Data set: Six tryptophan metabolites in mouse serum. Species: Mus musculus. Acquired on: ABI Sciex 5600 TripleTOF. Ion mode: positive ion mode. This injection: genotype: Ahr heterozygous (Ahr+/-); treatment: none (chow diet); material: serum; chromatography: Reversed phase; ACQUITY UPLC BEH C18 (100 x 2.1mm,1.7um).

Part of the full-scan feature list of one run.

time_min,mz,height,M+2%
0.17,175.9773,5.7e1,-
0.22,262.8598,8.6e1,-
0.30,372.0975,1.3e2,-
0.30,235.8695,5.2e1,-
0.30,179.1058,4.6e1,-
0.30,178.9861,3.1e1,-
0.35,119.0883,7.5e1,-
0.35,230.8912,4.8e1,-
0.39,310.8498,1.9e2,-
0.39,330.8473,9.9e1,-
0.39,326.8307,6.5e1,-
0.39,115.9383,5.6e1,-
0.39,178.9108,4.8e1,-
0.39,171.1479,4.7e1,-
0.39,173.8672,4.2e1,-
0.43,223.9125,8.1e1,-
0.43,411.7568,6.4e1,-
0.43,348.0696,5.1e1,-
0.48,355.0679,7.4e1,-
0.48,141.0698,7.1e1,-
0.48,123.0802,6.5e1,-
0.48,286.9223,6.4e1,-
0.48,183.0712,4.3e1,-
0.48,183.9876,3.2e1,-
0.52,313.1396,1.1e2,-
0.52,276.8904,9.0e1,-
0.52,341.0908,8.2e1,-
0.52,363.0752,6.9e1,-
0.52,174.9539,5.9e1,-
0.52,116.0505,3.0e1,-
0.56,384.3140,1.8e2,-
0.56,98.9703,1.2e2,-
0.56,392.2810,1.2e2,-
0.56,238.9398,1.0e2,-
0.56,171.9931,1.0e2,-
0.56,259.8928,8.0e1,-
0.56,219.8965,7.8e1,-
0.56,205.0854,7.5e1,-
0.56,139.0417,4.5e1,-
0.56,83.9967,3.5e1,-
0.61,194.1172,3.2e2,-
0.61,122.9630,2.5e2,-
0.61,249.1834,9.7e1,-
0.61,355.1117,9.3e1,-
0.61,359.2035,8.9e1,-
0.61,312.8334,8.3e1,-
0.61,255.8345,7.5e1,-
0.61,414.2703,5.5e1,-
0.61,336.1254,5.4e1,-
0.61,52.0056,4.8e1,-
0.61,184.0776,3.0e1,-
0.65,186.9572,1.0e2,-
0.65,68.9933,7.8e1,-
0.65,178.1213,5.6e1,-
0.65,313.8466,4.7e1,-
0.65,81.9378,4.6e1,-
0.69,68.0115,9.1e2,-
0.69,332.0945,6.4e1,-
0.69,82.9963,6.2e1,-
0.69,221.1529,3.2e1,-
0.69,69.0097,2.8e1,-
0.74,296.8621,6.4e1,-
0.74,393.2971,6.1e1,-
0.74,234.9459,5.0e1,-
0.78,114.0897,5.1e1,-
0.78,263.8645,4.6e1,-
0.82,408.7913,1.0e2,-
0.82,138.9708,6.0e1,-
1.04,156.0758,3.5e2,-
1.12,166.0534,6.0e2,-
1.12,109.0278,3.1e2,-
1.17,149.0227,2.3e2,-
1.21,187.0576,5.5e2,-
1.21,335.0946,4.3e2,-
1.21,59.0479,9.5e1,-
1.25,98.9836,4.9e2,-
1.25,176.1276,4.3e2,-
1.25,270.9657,3.3e2,-
1.30,323.0025,5.6e2,-
1.30,405.1613,5.5e2,-
1.30,327.1268,4.7e2,-
1.34,141.0652,8.1e2,-
1.34,278.1241,3.6e2,-
1.34,164.9204,2.3e2,-
1.38,375.0519,7.9e2,-
1.38,397.0362,2.1e2,-
1.38,392.2880,1.4e2,-
1.47,53.0131,4.6e2,-
1.47,330.0711,4.2e2,-
1.47,314.0849,3.7e2,-
1.47,147.1119,3.1e2,-
1.47,292.1031,2.1e2,-
1.51,56.0490,1.1e3,-
1.51,279.0741,9.6e2,-
1.51,139.0494,7.4e2,-
1.51,578.1161,5.6e2,-
1.51,310.1112,2.3e2,-
1.56,113.0198,6.4e2,-
1.56,324.0140,5.1e2,-
1.56,382.0206,4.7e2,-
1.60,113.9624,4.2e2,-
1.64,469.1049,6.7e2,-
1.64,370.1985,3.2e2,-
1.69,332.1346,6.1e2,-
1.69,229.9751,3.4e2,-
1.69,228.9662,1.6e2,-
1.73,240.0959,7.5e2,-
1.73,121.0642,4.4e2,-
1.73,202.1187,4.4e2,-
1.73,651.1048,4.2e2,-
1.73,95.0488,3.7e2,-
1.73,306.1556,3.3e2,-
1.77,113.0341,9.1e2,-
1.77,91.0537,7.9e2,-
1.77,298.5704,7.6e2,-
1.77,275.5682,7.5e2,-
1.77,262.0904,7.0e2,-
1.77,160.1330,5.5e2,-
1.77,233.1140,5.2e2,-
1.77,245.0767,4.5e2,-
1.77,538.1271,4.1e2,-
1.77,129.0520,3.9e2,-
1.77,137.0596,3.6e2,-
1.77,361.0018,3.6e2,-
1.77,755.0900,3.6e2,-
1.77,686.8348,3.4e2,-
1.77,787.0241,2.9e2,-
1.77,303.0296,1.2e2,-
1.77,249.1861,9.3e1,-
1.81,334.0430,8.5e2,-
1.81,141.9581,8.3e2,13
1.81,318.0738,7.5e2,-
1.81,765.0424,6.4e2,-
1.81,711.1286,6.4e2,-
1.81,689.0601,6.1e2,-
1.81,230.1135,4.2e2,-
1.81,484.9787,3.1e2,-
1.81,749.0752,1.9e2,-
1.81,313.1416,1.9e2,-
1.81,242.5629,1.5e2,-
1.86,657.1222,4.6e2,-
1.86,777.0656,4.0e2,-
1.86,306.1166,3.5e2,-
1.86,312.1709,3.4e2,-
1.86,212.0537,3.4e2,-
1.86,335.0425,3.2e2,-
1.86,359.8337,3.0e2,-
1.86,381.0910,2.9e2,-
1.86,338.3860,2.0e2,-
1.90,353.1349,5.6e2,-
1.90,413.2653,2.3e2,-
1.90,306.1109,2.1e2,-
1.90,287.9765,1.8e2,-
1.90,113.1067,1.6e2,-
1.90,275.1619,6.6e1,-
1.94,275.0083,8.9e2,-
1.94,292.9811,7.0e2,-
1.94,162.9972,5.9e2,-
1.94,353.0150,5.3e2,-
1.94,272.9691,5.0e2,-
1.94,366.1159,4.8e2,-
1.94,213.9798,4.3e2,-
1.94,372.9762,3.9e2,-
1.94,319.9837,3.9e2,-
1.94,73.0281,3.8e2,-
1.94,326.0574,3.3e2,-
1.94,333.5427,2.6e2,-
1.94,294.9762,2.4e2,-
1.94,249.0060,1.8e2,-
1.94,208.9299,1.4e2,-
1.99,387.9386,4.6e2,-
1.99,189.9565,4.0e2,-
1.99,380.0035,3.0e2,-
1.99,200.9483,2.0e2,-
1.99,164.9200,1.8e2,-
1.99,89.9391,8.0e1,-
2.03,352.0096,3.4e2,-
2.03,217.9507,2.6e2,-
2.03,304.1511,2.6e2,-
2.03,215.9803,1.4e2,-
2.03,145.9656,1.3e2,-
2.03,267.9336,1.3e2,-
2.03,268.9695,1.3e2,-
2.03,314.9668,1.1e2,-
2.03,291.9517,8.4e1,-
2.07,117.9350,1.1e2,-
2.07,59.0489,9.1e1,-
2.12,501.1206,5.8e2,-
2.12,200.1277,3.6e2,-
2.12,332.0971,2.7e2,-
2.12,327.0777,2.2e2,-
2.12,261.0940,1.5e2,-
2.12,239.0896,1.2e2,-
2.16,241.1552,8.4e2,-
2.16,169.0588,2.6e2,-
2.16,191.0413,1.6e2,-
2.16,147.0756,1.2e2,-
2.16,145.0493,1.1e2,-
2.20,127.0367,5.3e2,-
2.20,171.0632,4.2e2,-
2.20,217.9870,3.1e2,-
2.20,194.1176,3.0e2,-
2.25,116.0701,4.1e2,-
2.29,428.0805,1.0e3,-
2.29,185.0922,2.0e2,-
2.33,176.0670,8.9e2,-
2.33,140.0681,3.0e2,-
2.33,199.9995,2.8e2,-
2.33,135.4478,1.8e2,-
2.33,133.9269,1.6e2,-
2.38,221.0917,9.4e2,-
2.38,340.1599,7.0e2,-
2.38,131.9305,4.4e2,-
2.38,207.0754,2.4e2,-
2.38,55.9340,1.1e2,-
2.38,144.1019,1.0e2,-
2.42,321.0855,6.2e2,-
2.42,145.0496,3.0e2,-
2.42,55.0070,1.7e2,-
2.46,313.1456,2.2e2,-
2.46,335.1249,1.9e2,-
2.46,223.0673,1.3e2,-
2.46,165.0543,9.1e1,-
2.46,53.8437,7.2e1,-
2.51,275.1096,5.9e2,-
2.51,144.0650,4.1e2,-
2.51,339.0715,4.1e2,-
2.51,641.1507,2.1e2,-
2.51,98.9610,6.8e1,-
2.55,199.0579,8.2e2,-
2.55,297.1090,3.8e2,-
2.55,328.5887,1.6e2,-
2.59,141.0536,3.9e2,-
2.59,310.1768,1.7e2,-
2.59,77.3427,5.4e1,-
2.64,177.9468,5.6e1,-
2.68,245.1493,8.1e2,-
2.68,372.1012,3.1e2,-
2.68,341.0940,1.4e2,-
2.68,149.0228,1.2e2,-
2.68,142.9401,1.1e2,-
2.68,124.9658,1.1e2,-
2.68,166.0475,1.1e2,-
2.68,139.9631,1.0e2,-
2.68,270.8891,9.4e1,-
2.68,83.9968,5.4e1,-
2.68,115.9632,4.5e1,-
2.68,382.8342,4.3e1,-
2.72,130.9658,5.7e2,-
2.72,354.1288,5.3e2,-
2.72,112.9553,4.0e2,-
2.72,136.0750,1.7e2,-
2.72,146.0588,1.2e2,-
2.72,190.9326,9.8e1,-
2.72,56.9420,4.3e1,-
2.76,209.0920,9.4e2,-
2.76,505.2245,4.4e2,-
2.76,163.0764,1.4e2,-
2.76,128.9695,7.3e1,-
2.76,258.8860,6.8e1,-
2.76,136.9212,6.0e1,-
2.76,185.1128,4.9e1,-
2.81,394.9845,2.3e2,-
2.81,162.1120,8.4e1,-
2.81,436.3407,8.2e1,-
2.85,127.0725,7.2e2,-
2.85,301.0825,6.6e2,-
2.85,364.1013,2.5e2,-
2.85,193.9209,1.7e2,-
2.85,234.9469,1.5e2,-
2.85,212.0884,1.5e2,-
2.85,172.0971,1.2e2,-
2.85,245.0797,9.3e1,-
2.85,191.9381,4.1e1,-
2.89,210.9231,2.3e2,-
2.89,195.9141,1.1e2,-
2.89,99.9687,1.0e2,-
2.89,217.1060,9.8e1,-
2.89,284.8708,7.2e1,-
2.89,131.9672,6.9e1,-
2.89,142.9621,6.8e1,-
2.94,121.0648,1.8e2,-
2.94,236.9417,1.4e2,-
2.94,182.9853,1.2e2,-
2.94,84.9586,6.2e1,-
2.98,199.1075,7.8e2,-
2.98,371.1050,2.6e2,-
2.98,102.0906,1.0e2,-
2.98,374.1407,5.7e1,-
3.02,162.0748,4.5e2,-
3.02,122.9630,4.2e2,-
3.02,96.9606,2.9e2,-
3.02,186.9543,2.1e2,-
3.02,68.9929,1.9e2,-
3.02,182.9612,8.9e1,-
3.07,373.1600,4.3e2,-
3.07,221.0903,2.8e2,-
3.07,128.9505,9.4e1,-
3.15,164.9198,1.9e2,-
3.20,53.0131,4.4e2,-
3.20,142.9385,1.7e2,-
3.20,113.1066,1.7e2,-
3.20,357.0825,9.5e1,-
3.20,309.2035,8.1e1,-
3.24,134.0808,5.5e1,-
3.28,185.0804,9.6e2,-
3.28,200.0344,2.2e2,-
3.28,505.1025,1.4e2,-
3.28,55.0083,1.3e2,-
3.33,180.1015,4.9e2,-
3.33,255.0587,1.8e2,-
3.33,341.0946,7.0e1,-
3.33,301.1387,6.3e1,-
3.33,243.1342,5.8e1,-
3.37,114.0908,1.5e2,-
3.37,393.1040,1.5e2,-
3.37,122.0958,1.1e2,-
3.37,170.0815,1.0e2,-
3.37,187.0700,8.7e1,-
3.37,262.8892,7.6e1,-
3.41,155.0693,3.8e2,-
3.41,274.0136,2.5e2,-
3.41,211.1073,2.0e2,-
3.41,107.0484,1.3e2,-
3.41,177.9468,8.5e1,-
3.41,53.8441,4.8e1,-
3.46,330.0816,6.2e2,-
3.46,199.0958,6.1e2,-
3.46,141.0905,1.6e2,-
3.46,55.0118,1.3e2,-
3.46,245.0792,1.2e2,-
3.46,190.9339,1.2e2,-
3.50,332.0916,2.5e2,-
3.50,173.0794,2.1e2,-
3.50,308.0837,1.2e2,-
3.50,62.8654,1.2e2,-
3.50,382.8375,9.1e1,-
3.54,165.0543,5.2e2,-
3.54,139.0750,4.6e2,-
3.54,210.9226,2.2e2,-
3.54,72.9366,1.2e2,-
3.54,77.3421,1.1e2,-
3.54,81.9365,8.2e1,-
3.58,243.0824,5.3e2,-
3.63,123.0433,1.5e2,-
3.67,169.0961,1.8e2,-
3.67,91.0547,1.6e2,-
3.71,157.0842,4.5e2,-
3.71,171.0620,4.1e2,-
3.71,97.9676,3.8e2,-
3.71,89.9391,2.9e2,-
3.71,182.0849,2.1e2,-
3.71,102.0911,1.6e2,-
3.71,154.9666,1.3e2,-
3.76,336.1285,2.2e2,-
3.76,137.0581,2.2e2,-
3.76,115.0758,2.1e2,-
3.76,194.1171,1.9e2,-
3.76,145.9292,1.2e2,-
3.76,215.1259,7.9e1,-
3.80,322.1397,1.6e2,-
3.84,113.9627,3.1e2,-
3.84,414.2000,1.3e2,-
3.84,215.0164,1.0e2,-
3.84,307.5840,8.1e1,-
3.84,355.1084,8.0e1,-
3.84,142.9615,5.3e1,-
3.84,237.1475,4.3e1,-
3.89,279.0927,1.3e2,-
3.89,255.0604,1.2e2,-
3.89,127.0393,7.7e1,-
3.93,304.1501,7.3e2,-
3.93,224.0913,5.6e2,-
3.93,146.0591,5.1e2,-
3.93,394.1628,2.4e2,-
3.93,166.0850,1.5e2,-
3.93,318.1639,1.2e2,-
3.93,123.9649,3.9e1,-
3.97,247.1285,5.4e2,-
3.97,195.1005,1.2e2,-
3.97,359.2034,7.7e1,-
4.02,275.1103,1.0e3,-
4.02,213.1122,4.5e2,-
4.02,207.0623,3.1e2,-
4.02,230.1382,2.8e2,-
4.02,384.1760,2.6e2,-
4.02,181.0837,2.3e2,-
4.02,163.0747,2.1e2,-
4.02,177.0905,1.4e2,-
4.02,167.0691,8.7e1,-
4.02,156.9652,8.4e1,-
4.02,262.8879,6.3e1,-
4.06,239.1490,8.4e2,-
4.06,199.0945,4.3e2,-
4.06,388.0609,2.8e2,-
4.06,299.1584,2.7e2,-
4.06,160.0740,2.3e2,-
4.06,153.0525,2.1e2,-
4.06,164.9201,1.7e2,-
4.06,384.3126,1.7e2,-
